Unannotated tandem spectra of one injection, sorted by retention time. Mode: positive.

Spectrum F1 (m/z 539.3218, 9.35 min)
Medium (4-15%) | 115.1092,133.0881,141.1116,155.0876,163.0457,173.1517,193.1214,208.0939,211.1422,221.1557,231.1894,239.1575,244.9742,247.1635,252.0398,265.1778,301.2719,305.2534,315.8868,371.2595,399.1576,455.3074,456.3203,494.4029,499.3475,521.3820,524.4421,537.1761,537.4201,537.4868
Very strong (50-100%) | 539.3239

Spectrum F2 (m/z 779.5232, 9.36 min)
Weak (0-4%) | 105.0311,107.0907,155.0999,175.1298,193.0236,240.1808,242.1104,249.2558,259.1375,261.1159,283.2713,290.7233,309.1632,421.3410,447.3131,635.4179,643.4517
Medium (4-15%) | 117.0929,197.1315,255.2295,295.1552,297.2763,339.3256,340.3343,399.1675,417.1782,441.2056,442.2206,495.2633,705.5504,741.5325,758.5336,775.5671,777.4628,777.5785
Very strong (50-100%) | 779.5270

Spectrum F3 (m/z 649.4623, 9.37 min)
Medium (4-15%) | 103.0759,107.0804,109.1040,117.0950,133.0881,137.1322,157.1020,214.1515,219.2085,243.1660,269.7133,276.1576,282.2602,286.1414,299.2564,301.2097,307.2714,309.2718,315.2934,330.2334,355.2827,356.2869,379.2410,445.2971,510.3079,523.3110,530.3980,593.5061,594.5138,611.5332,612.5285,647.5389
Strong (15-50%) | 338.1038,646.5352
Very strong (50-100%) | 337.1025,649.4659

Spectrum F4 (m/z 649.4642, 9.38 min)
Weak (0-4%) | 151.0919,185.1298,226.1266,299.2384,405.3111,606.4232
Medium (4-15%) | 101.0573,102.1274,141.1120,214.1520,251.1710,267.1562,267.1822,281.2465,291.2163,295.0751,297.1620,302.2422,303.2212,313.2720,323.3007,338.1047,347.2779,355.2828,356.3119,365.1288,377.2311,433.3624,593.5092,611.5113,629.4848,647.0027,647.4897,647.5494
Very strong (50-100%) | 337.1028,649.4628

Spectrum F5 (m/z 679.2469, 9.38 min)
Medium (4-15%) | 205.1329,233.1256,251.1409,255.2243,279.1288,283.2618,284.2598,309.2756,335.1931,338.1042,339.1040,367.1392,439.2015,465.3317,466.3342,521.3870,663.4526,676.6071,677.5087,677.6043
Strong (15-50%) | 366.1387
Very strong (50-100%) | 337.1048,365.1349

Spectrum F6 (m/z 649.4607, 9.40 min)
Weak (0-4%) | 117.0891,173.1516,175.1314,190.1197,191.1042,339.1142,342.2691,355.2790,373.2934,629.4972,646.5405,647.4919
Medium (4-15%) | 215.1602,309.2806,338.1063,647.4406
Very strong (50-100%) | 337.1031,649.4631

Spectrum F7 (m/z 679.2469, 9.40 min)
Medium (4-15%) | 149.0954,267.1608,283.2630,284.2667,335.1933,338.1075,379.2497,664.4583,676.5091,676.5988,677.5694,677.6105
Strong (15-50%) | 366.1393
Very strong (50-100%) | 337.1038,365.1347

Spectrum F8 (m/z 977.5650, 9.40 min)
Medium (4-15%) | 103.0598,174.1577,177.0906,235.1817,243.1726,255.1567,256.1577,268.9922,301.2235,315.2263,405.1912,510.3124,545.2331,577.3048,578.2996,601.2921,618.2899,697.2607,700.2544,805.5764,875.4084,953.1262,956.5847,957.5828,973.7311,974.2399,975.2454,975.6640,975.7242
Strong (15-50%) | 527.2223,528.2310,599.2807,600.2843,617.2933,837.4125
Very strong (50-100%) | 977.5668

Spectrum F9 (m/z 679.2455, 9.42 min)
Medium (4-15%) | 283.2619,338.1050,367.1390,677.5323
Strong (15-50%) | 366.1382
Very strong (50-100%) | 337.1035,365.1346

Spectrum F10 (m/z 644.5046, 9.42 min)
Medium (4-15%) | 91.0569,101.0584,127.1490,129.0521,185.1326,215.1264,217.1911,227.1757,260.1802,269.2027,272.1942,301.3065,309.2737,330.2083,330.2336,343.1711,343.2798,373.2918,469.3169,483.3259,487.3202,503.3591,547.3961,607.4964,609.4661,629.4875,635.8945,642.4838
Strong (15-50%) | 111.0441,342.2727,355.2822,371.2391,627.4783,628.4876,644.5017
Very strong (50-100%) | 341.2672

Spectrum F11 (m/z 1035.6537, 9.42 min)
Weak (0-4%) | 764.4659,912.5350
Medium (4-15%) | 112.0497,129.0524,141.1116,165.0881,177.0903,210.1554,215.1274,291.0931,327.2520,328.2495,337.0973,415.2177,501.7927,563.3381,564.3498,589.3655,590.4423,697.3851,709.4091,711.4319,763.4568,870.5860,909.5191,910.5181,911.5152,1030.7205,1031.7227,1032.2826,1032.6898,1032.7817,1033.2480,1033.7167
Very strong (50-100%) | 1035.6534

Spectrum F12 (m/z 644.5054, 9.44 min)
Medium (4-15%) | 101.0596,147.1139,155.1099,189.1087,215.1230,233.1768,243.1697,253.2140,255.1920,269.2092,273.1955,333.1992,341.3560,360.0524,372.2541,430.8789,444.7857,487.3231,488.3292,523.3204,609.5367,629.4808,640.4047,641.9250,642.4612,642.4951
Strong (15-50%) | 111.0448,227.1280,342.2691,355.2833,483.3599,501.3459,627.4803,628.4861,644.5029
Very strong (50-100%) | 341.2686

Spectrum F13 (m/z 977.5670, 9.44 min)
Medium (4-15%) | 98.9855,109.1031,112.0497,155.9306,165.1290,177.0891,178.0944,201.1145,233.1708,309.2788,333.1847,345.1322,417.1837,423.1838,477.2500,523.3431,545.2491,578.2914,619.2982,697.2517,836.0953,956.5908,957.5952,974.2462,975.6925
Strong (15-50%) | 105.0320,175.0106,527.2269,600.2855,617.2906,618.2941,837.4254,973.7247,974.7224
Very strong (50-100%) | 599.2830,977.5764

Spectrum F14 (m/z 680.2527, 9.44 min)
Medium (4-15%) | 173.1508,676.5219,677.5257
Strong (15-50%) | 337.1030,338.1077,366.1375
Very strong (50-100%) | 365.1340

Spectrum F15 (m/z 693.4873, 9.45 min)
Weak (0-4%) | 99.0765,117.0520,159.1400,164.0831,183.2061,202.1656,215.1579,233.1312,233.1734,244.1789,301.2097,301.9037,303.7824,385.8030,394.8094
Medium (4-15%) | 115.1099,117.0902,195.1547,214.1546,231.1954,243.1749,255.2309,269.7151,272.1956,289.2426,298.7395,309.2797,327.7695,347.2769,405.3233,454.4037,463.3510,685.0062,691.4836
Strong (15-50%) | 173.1517
Very strong (50-100%) | 693.4882

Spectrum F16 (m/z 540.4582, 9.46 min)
Medium (4-15%) | 99.0435,101.0563,105.0697,119.0502,129.0730,131.0842,141.1140,158.9640,161.0943,161.1372,173.0889,175.0170,175.9438,177.1220,197.0758,212.1324,213.1112,225.1472,235.0933,237.1493,249.2057,255.1220,263.9586,273.1921,279.0960,299.0605,338.1018,372.2409,379.2897,522.4901,537.3951,538.4327
Strong (15-50%) | 175.1128,193.1236,195.1213
Very strong (50-100%) | 211.1330

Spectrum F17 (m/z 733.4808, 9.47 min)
Medium (4-15%) | 161.0931,187.0758,189.0868,195.1019,205.0943,216.0732,221.0793,233.0820,233.1687,239.0886,243.1913,251.0842,261.0796,279.0828,283.2619,299.1018,309.2798,337.1052,353.1571,354.1565,365.1397,410.2311,411.2306,450.2110,540.3593,541.3718,561.3355,562.3508,699.5762,729.3213,730.5247,730.8973,731.4504,731.6738
Strong (15-50%) | 731.5270
Very strong (50-100%) | 733.4843

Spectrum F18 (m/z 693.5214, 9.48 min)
Weak (0-4%) | 599.4329
Medium (4-15%) | 117.0893,143.1072,173.1561,174.1532,175.1562,210.0977,231.1919,233.1752,255.2332,256.2345,283.2615,291.2233,295.1436,298.6996,355.2819,359.2191,365.1344,415.8134,602.4058,675.4718,685.0114,685.5121,687.5045,689.4862,689.5323,690.5222,690.8219,691.5079
Strong (15-50%) | 115.1090
Very strong (50-100%) | 693.5292

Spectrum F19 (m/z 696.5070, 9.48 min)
Medium (4-15%) | 115.1111,117.0903,231.1939,233.1735,234.1767,242.1878,243.1764,283.2607,301.2133,309.2737,381.1092,543.3936,565.6354,577.3271,685.0157,685.5200,686.0283,686.5281,693.2140,693.8723
Strong (15-50%) | 173.1519
Very strong (50-100%) | 693.5294,694.0317,694.5338,696.5110

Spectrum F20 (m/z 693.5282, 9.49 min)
Weak (0-4%) | 115.0763,174.1543,175.1310,309.2780,311.2153,337.1046,381.1051,686.0217,688.4860,690.6046,691.5074
Medium (4-15%) | 115.1111,117.0895,173.1547,231.1943,233.1748,255.2339,685.0155,685.5153,691.8749
Very strong (50-100%) | 693.5306

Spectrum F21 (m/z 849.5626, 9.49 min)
Weak (0-4%) | 101.0514,111.0439,121.1002,141.1119,143.0739,173.1517,197.1177,211.1221,271.1914,303.2041,307.2614,323.2939,329.1624,357.0858,366.1404,369.1481,395.3786,529.3686,535.2952,539.2722,556.3933,572.3413,685.6532,709.4179,767.0342,829.6043,834.3878
Medium (4-15%) | 283.2619,284.2596,509.3043,577.3633,723.4282,845.6115,846.6107,847.5485
Very strong (50-100%) | 849.5691

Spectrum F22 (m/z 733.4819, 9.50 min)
Medium (4-15%) | 137.0624,141.1305,187.0750,195.0603,205.0815,206.0884,215.1391,216.0791,217.0856,234.0833,234.1067,243.1728,255.2291,261.0687,262.0822,263.1808,293.1626,297.0984,298.7478,310.2780,403.2527,414.1893,424.3380,443.2834,505.2819,596.4188,618.4040,653.4895,729.5841,730.4098,731.8546
Strong (15-50%) | 233.0802,309.2771,730.5192,731.5395
Very strong (50-100%) | 733.4833

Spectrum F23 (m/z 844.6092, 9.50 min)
Medium (4-15%) | 101.0574,103.0639,173.1544,177.0850,214.9612,242.8412,244.1597,298.2154,362.9328,577.3719,683.5256,808.0617,814.5741,829.6043,837.0901
Strong (15-50%) | 111.0450,115.1114,137.0973,227.2052,269.7180,342.2729,509.3144,555.3929,556.3886,683.4396,701.4519,723.4266,827.5807,828.5974,830.5970,841.5807,841.6277,842.5804,842.6215
Very strong (50-100%) | 341.2684,844.6173

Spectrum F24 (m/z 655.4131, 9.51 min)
Weak (0-4%) | 105.0304,106.0400,111.0439,123.0840,141.0904,157.0921,178.0905,179.0992,200.1214,209.1364,215.1508,226.0432,229.1385,242.1879,258.1638,268.1583,271.1783,272.7029,310.2785,311.2960,312.2992,342.2676,345.1335,365.2507,371.2750,399.1789,416.1906,467.3807,651.4401,653.5007
Medium (4-15%) | 177.0909,309.2768,337.1021,338.1107,513.4037
Very strong (50-100%) | 655.4174

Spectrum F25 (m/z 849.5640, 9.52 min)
Weak (0-4%) | 111.0418,147.0657,203.1818,221.2356,251.0956,254.1989,263.8683,313.2001,318.0745,510.2544,510.3111,595.3124,680.3328,845.6242
Medium (4-15%) | 125.1327,141.1115,272.1811,283.2607,291.2041,309.2668,317.1674,341.2680,383.1653,503.4063,509.3143,556.4011,577.3712,578.3705,711.4446,723.4307,724.4219,846.1167,846.6213,847.5587,847.6320
Very strong (50-100%) | 849.5670

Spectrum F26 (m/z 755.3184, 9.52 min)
Medium (4-15%) | 100.0387,107.9670,109.1041,155.1718,175.0458,175.1352,176.0811,181.1186,191.0714,226.1598,233.1731,256.1679,280.1933,288.1934,297.0938,303.8935,321.2889,327.7562,335.8720,336.2255,337.1057,443.2231,454.2827,481.3696,483.2819,527.4446,545.3513,672.9064,735.3459,751.6064,752.6142
Strong (15-50%) | 261.1078,273.0280,365.1319,734.3495
Very strong (50-100%) | 755.3227

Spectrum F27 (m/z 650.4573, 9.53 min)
Medium (4-15%) | 123.0428,178.0928,309.2784,338.1080,378.1977,512.3987,633.4282
Strong (15-50%) | 105.0331,312.2967,377.1949,511.3963,650.4608
Very strong (50-100%) | 177.0900,311.2936,337.1036

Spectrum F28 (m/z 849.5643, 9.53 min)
Weak (0-4%) | 111.0419,112.0876,141.1074,167.0533,173.1597,213.0359,231.1956,261.2043,269.7169,280.1334,296.1865,337.1018,341.2665,351.2975,385.4011,417.2053,429.0857,451.2242,510.3019,528.3492,547.4381,556.3993,577.3682,578.3691,597.2930,677.3233,725.4340,845.6161,846.6185,847.5668,847.6591
Medium (4-15%) | 283.2625,509.3017,723.4301,724.4306
Very strong (50-100%) | 849.5702

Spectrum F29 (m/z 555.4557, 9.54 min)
Weak (0-4%) | 552.4512
Medium (4-15%) | 95.0845,105.0310,171.0938,177.1095,177.1644,183.1121,184.2087,215.1712,223.0610,227.0487,227.1985,265.2168,280.2000,284.8249,285.3082,286.0072,335.8793,353.2379,356.0647,372.1107,403.8480,423.2535,428.2377,488.9957,509.3908,519.3530,528.9800,540.4966,553.4354
Strong (15-50%) | 553.3363
Very strong (50-100%) | 555.4579

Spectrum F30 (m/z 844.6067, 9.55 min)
Medium (4-15%) | 101.0586,111.0586,131.1572,147.0705,173.1508,175.1273,179.1041,293.2068,322.2473,331.2134,342.2724,343.1798,361.2720,365.1368,366.1366,389.2552,509.3052,555.2386,556.3932,557.2945,577.3730,684.4344,701.4459,719.5950,723.4235,841.6512,842.5892,842.6738
Strong (15-50%) | 111.0421,129.0549,215.1300,341.2668,555.3840,827.5917,828.5895
Very strong (50-100%) | 844.6130

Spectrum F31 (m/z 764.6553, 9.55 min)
Medium (4-15%) | 95.0837,107.0828,109.1001,111.1152,175.1273,186.1268,207.0685,215.1216,215.1478,217.1969,233.1689,241.1895,242.1693,247.1199,277.2160,281.2459,307.2611,308.7440,313.7035,329.8833,332.8038,334.2053,353.2677,367.2902,368.2128,420.2483,482.3053,747.6049,748.6012,761.5364,762.5568,762.5957,762.6496
Strong (15-50%) | 284.2658
Very strong (50-100%) | 283.2625,764.6609

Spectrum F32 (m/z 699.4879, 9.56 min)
Medium (4-15%) | 115.1096,173.1515,309.2765,687.4946,695.5306,697.4028
Strong (15-50%) | 697.5144,699.4880
Very strong (50-100%) | 696.0073,696.5104,697.0115

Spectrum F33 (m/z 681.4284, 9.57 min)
Weak (0-4%) | 115.1096,175.1310,178.0937,231.1941,301.2166,338.1076,339.3155,367.1392,463.3667,678.5037,679.0167,679.4509
Medium (4-15%) | 173.1506,177.0904,337.3046
Strong (15-50%) | 337.1037,366.1368
Very strong (50-100%) | 365.1356,681.4317

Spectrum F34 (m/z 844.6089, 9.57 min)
Medium (4-15%) | 101.0590,129.0515,131.0615,197.1112,215.1278,216.1257,233.1130,243.1758,247.1291,252.8786,255.1952,264.1848,269.2238,283.1877,342.2750,487.3217,509.3055,523.3219,539.2842,556.3970,557.2936,557.3766,577.3687,683.4306,702.4502,723.4270,724.4293,828.5774,842.6638
Strong (15-50%) | 111.0420,555.3834,701.4430,827.5917,841.6705
Very strong (50-100%) | 341.2679,844.6106

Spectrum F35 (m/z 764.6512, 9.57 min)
Medium (4-15%) | 95.0864,105.0330,115.1124,141.1116,175.1351,177.0875,200.1494,226.9497,233.0798,270.2099,285.2731,289.2574,301.2063,307.2620,308.2445,308.2679,309.2755,310.2024,311.2885,323.2928,326.1168,327.2163,349.2555,365.1334,366.7720,372.3198,380.9487,423.2614,681.4277,743.1384,753.5045,761.5939,762.6398
Strong (15-50%) | 284.2685
Very strong (50-100%) | 283.2614,764.6593

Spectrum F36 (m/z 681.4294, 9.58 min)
Medium (4-15%) | 173.1527,175.1318,177.0904,178.0954,233.1727,338.1059,338.3137,339.3163,367.1393,678.5092,679.5335
Strong (15-50%) | 366.1365
Very strong (50-100%) | 337.1030,365.1346,681.4329

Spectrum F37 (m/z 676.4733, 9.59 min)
Medium (4-15%) | 173.1532,178.0943,214.1573,281.2445,282.2513,284.2620,307.2591,309.2295,309.2733,338.1095,378.1992,465.3542,477.3849,537.4147,538.4167,659.4456,673.4908,674.5134,676.4789
Strong (15-50%) | 105.0317,283.2606,337.1025,337.3076,338.3134,366.1364,377.1942
Very strong (50-100%) | 177.0899,365.1342

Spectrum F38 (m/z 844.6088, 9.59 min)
Medium (4-15%) | 112.0496,115.1113,129.0545,153.0836,197.1152,201.1124,215.1283,225.0427,227.2012,263.1226,272.6993,311.2291,313.2667,383.1706,557.2913,558.2944,577.3754,702.4562,703.4408,703.5093,841.1227,841.5657,841.6583,842.1030,842.6758
Strong (15-50%) | 101.0573,111.0426,341.2669,509.3030,555.3849,701.4343,723.4257,827.5892,828.5905,840.6588
Very strong (50-100%) | 844.6142

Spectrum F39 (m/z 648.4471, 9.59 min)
Medium (4-15%) | 107.0865,123.0816,141.1131,163.1116,171.1378,175.1377,209.1247,213.0744,214.0790,214.1527,215.0660,239.2419,243.1694,254.0710,255.2316,256.2313,261.1042,261.7119,283.2631,297.2786,309.1701,311.2967,318.6950,339.1003,343.2139,365.1668,365.2048,385.2116,423.2007,438.3140,456.3388,457.3425,645.4250
Strong (15-50%) | 338.1071
Very strong (50-100%) | 337.1043,648.4515

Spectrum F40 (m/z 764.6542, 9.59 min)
Weak (0-4%) | 159.0818,173.1228,183.1738,195.1168,200.1381,251.1710,253.0652,309.1666,316.2967,331.2312,351.2077,473.3522,483.2833,556.9400,761.5630
Medium (4-15%) | 97.1054,141.1127,151.1195,243.1570,284.2650,285.2718,307.2631,323.2542,323.2936,365.1060,565.4271,760.5224,762.5771,762.6475
Very strong (50-100%) | 283.2616,764.6558

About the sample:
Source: Homo sapiens
Instrument: maXis
Material: skin swab
Title: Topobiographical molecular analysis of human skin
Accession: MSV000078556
